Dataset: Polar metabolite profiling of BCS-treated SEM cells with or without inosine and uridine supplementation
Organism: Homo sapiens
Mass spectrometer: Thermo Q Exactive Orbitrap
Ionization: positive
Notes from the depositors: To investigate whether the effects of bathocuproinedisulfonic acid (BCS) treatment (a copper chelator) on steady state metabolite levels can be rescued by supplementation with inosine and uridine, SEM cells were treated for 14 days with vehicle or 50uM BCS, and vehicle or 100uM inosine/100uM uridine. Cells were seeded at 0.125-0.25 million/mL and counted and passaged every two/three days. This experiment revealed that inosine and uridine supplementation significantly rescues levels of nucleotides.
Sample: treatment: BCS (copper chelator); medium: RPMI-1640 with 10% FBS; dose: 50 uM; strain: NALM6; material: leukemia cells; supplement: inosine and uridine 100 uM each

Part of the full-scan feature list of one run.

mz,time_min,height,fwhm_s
253.104,0.29,3.1e6,25
269.099,0.35,1.7e7,29
838.556,1.74,1.6e6,23
588.383,1.82,2.5e6,20
559.367,1.84,2.0e6,22
836.543,1.84,1.5e6,29
674.285,1.86,1.2e6,16
834.601,1.88,4.4e6,34
603.059,1.88,1.9e6,22
887.564,1.88,1.7e6,24
574.376,1.88,1.6e6,18
618.067,1.88,1.4e6,21
711.468,1.88,1.4e6,24
800.021,1.88,1.3e6,24
788.540,1.88,1.1e6,25
741.478,1.90,8.0e6,22
785.504,1.90,6.6e6,22
851.542,1.90,3.1e6,22
573.707,1.90,2.5e6,21
874.058,1.90,2.0e6,17
895.569,1.90,1.9e6,17
735.461,1.90,1.8e6,19
777.506,1.90,1.7e6,21
705.449,1.90,1.7e6,21
771.488,1.90,1.6e6,19
749.474,1.90,1.6e6,25
821.533,1.90,1.5e6,22
727.462,1.90,1.4e6,22
755.994,1.90,1.3e6,23
683.436,1.90,1.2e6,18
843.545,1.90,1.2e6,17
391.284,1.92,1.3e7,24
763.490,1.92,7.6e6,23
719.465,1.92,7.4e6,25
697.452,1.92,5.8e6,26
675.438,1.92,5.0e6,23
808.019,1.92,4.6e6,23
653.426,1.92,4.4e6,21
756.551,1.92,3.4e6,28
559.032,1.92,2.8e6,17
631.413,1.92,2.7e6,26
757.472,1.92,1.8e6,15
691.433,1.92,1.7e6,22
609.400,1.92,1.7e6,17
669.421,1.92,1.5e6,19
793.501,1.92,1.4e6,18
782.567,1.94,2.1e7,36
806.568,1.94,6.2e6,30
829.530,1.94,4.3e6,23
832.585,1.94,3.7e6,29
780.552,1.94,3.6e6,31
87.399,1.94,2.0e6,11
588.717,1.94,2.0e6,22
713.446,1.94,1.9e6,23
544.357,1.94,1.9e6,26
490.330,1.94,1.7e6,25
704.523,1.94,1.7e6,24
617.733,1.94,1.7e6,21
796.582,1.94,1.6e6,25
468.317,1.94,1.5e6,23
794.565,1.94,1.4e6,30
603.727,1.94,1.2e6,17
711.969,1.94,1.2e6,23
787.527,1.94,1.1e6,26
758.567,1.95,2.8e7,34
808.583,1.95,1.9e7,31
784.582,1.95,1.3e7,34
706.536,1.95,6.2e6,31
730.537,1.95,4.4e6,30
904.589,1.95,4.2e6,26
790.555,1.95,3.8e6,21
836.613,1.95,3.2e6,29
873.555,1.95,2.2e6,23
512.343,1.95,1.8e6,24
799.520,1.95,1.5e6,22
962.623,1.95,1.5e6,24
661.423,1.95,1.2e6,23
766.572,1.97,7.8e6,36
746.568,1.97,7.0e6,34
807.517,1.97,5.4e6,23
768.587,1.97,4.3e6,37
764.492,1.97,3.0e6,22
627.534,1.97,2.8e6,23
574.042,1.97,1.9e6,24
755.493,1.97,1.6e6,22
647.409,1.97,1.5e6,22
733.483,1.97,1.4e6,26
632.743,1.97,1.3e6,15
779.485,1.97,1.2e6,21
748.525,1.97,1.1e6,36
814.557,1.97,1.1e6,26
732.553,1.99,2.9e7,33
810.598,1.99,2.1e7,36
701.557,1.99,4.0e6,24
724.526,1.99,3.1e6,39
653.928,1.99,2.7e6,23
719.576,1.99,2.1e6,29
84.620,1.99,2.1e6,11
773.586,1.99,2.0e6,31
698.458,1.99,1.8e6,26
81.394,1.99,1.6e6,29
544.692,1.99,1.6e6,23
84.284,1.99,1.4e6,28
78.174,1.99,1.1e6,22
794.002,1.99,1.1e6,18
468.818,1.99,1.1e6,26
442.037,2.01,8.0e7,15
786.598,2.01,4.3e7,34
788.613,2.01,2.1e7,29
474.009,2.01,1.1e7,18
768.551,2.01,8.5e6,51
785.586,2.01,6.1e6,31
792.588,2.01,4.8e6,32
84.508,2.01,4.6e6,31
744.553,2.01,4.1e6,36
406.999,2.01,3.8e6,16
425.010,2.01,3.1e6,13
87.399,2.01,2.2e6,10
718.537,2.01,2.0e6,28
805.490,2.01,1.6e6,8
378.968,2.01,1.6e6,11
702.499,2.01,1.2e6,23
586.362,2.01,1.2e6,31
760.583,2.03,8.8e7,34
734.567,2.03,1.3e7,33
794.603,2.03,5.0e6,32
746.604,2.03,5.0e6,28
744.589,2.03,3.3e6,30
774.598,2.03,3.2e6,36
446.992,2.03,3.2e6,18
766.535,2.03,3.0e6,52
830.540,2.03,2.6e6,26
874.570,2.03,2.4e6,24
716.557,2.03,2.2e6,34
918.597,2.03,1.8e6,23
650.436,2.03,1.6e6,23
837.617,2.03,1.4e6,28
534.356,2.03,1.3e6,25
720.551,2.03,1.3e6,34
556.369,2.03,1.3e6,18
870.993,2.03,1.2e6,18
589.052,2.03,1.2e6,20
703.573,2.05,2.3e7,25
718.573,2.05,4.3e6,28
512.986,2.05,3.9e6,24
184.073,2.05,3.5e6,29
747.572,2.05,3.3e6,29
752.556,2.05,2.2e6,29
84.620,2.05,2.1e6,17
792.553,2.05,1.4e6,37
675.541,2.05,1.3e6,19
572.021,2.05,1.2e6,29
740.522,2.05,1.2e6,38
772.583,2.07,4.1e6,30
434.312,2.07,2.9e6,24
804.486,2.07,2.4e6,22
542.671,2.07,2.0e6,24
725.529,2.07,1.6e6,34
770.601,2.07,1.3e6,32
866.036,2.07,1.3e6,13
754.535,2.07,1.1e6,29
717.436,2.09,2.9e6,22
393.285,2.11,1.8e7,23
376.259,2.11,7.8e6,24
782.472,2.11,4.1e6,21
509.312,2.11,1.6e6,21
784.489,2.11,1.5e6,18
848.511,2.11,1.2e6,14
572.335,2.11,1.2e6,18
423.274,2.11,1.2e6,21
738.447,2.13,7.1e6,24
760.460,2.13,5.0e6,22
542.337,2.13,2.6e6,23
421.761,2.13,2.5e6,19
825.487,2.13,2.2e6,18
487.299,2.13,2.2e6,24
483.634,2.13,2.2e6,22
813.682,2.13,1.9e6,29
312.326,2.13,1.6e6,30
827.001,2.13,1.4e6,22
335.105,2.15,1.2e7,14
780.457,2.15,7.3e6,19
673.410,2.15,3.7e6,24
868.509,2.15,3.1e6,18
740.463,2.15,2.4e6,17
377.734,2.15,1.9e6,18
750.540,2.15,1.9e6,48
804.988,2.15,1.8e6,23
912.536,2.15,1.6e6,21
226.180,2.17,3.5e7,14
694.420,2.17,1.1e7,24
160.043,2.17,9.5e6,14
716.434,2.17,8.2e6,25
176.071,2.17,4.2e6,14
518.318,2.17,3.5e6,20
465.285,2.17,3.2e6,22
513.320,2.17,2.3e6,25
557.011,2.17,2.0e6,24
496.339,2.17,1.7e6,21
327.008,2.17,1.6e6,25
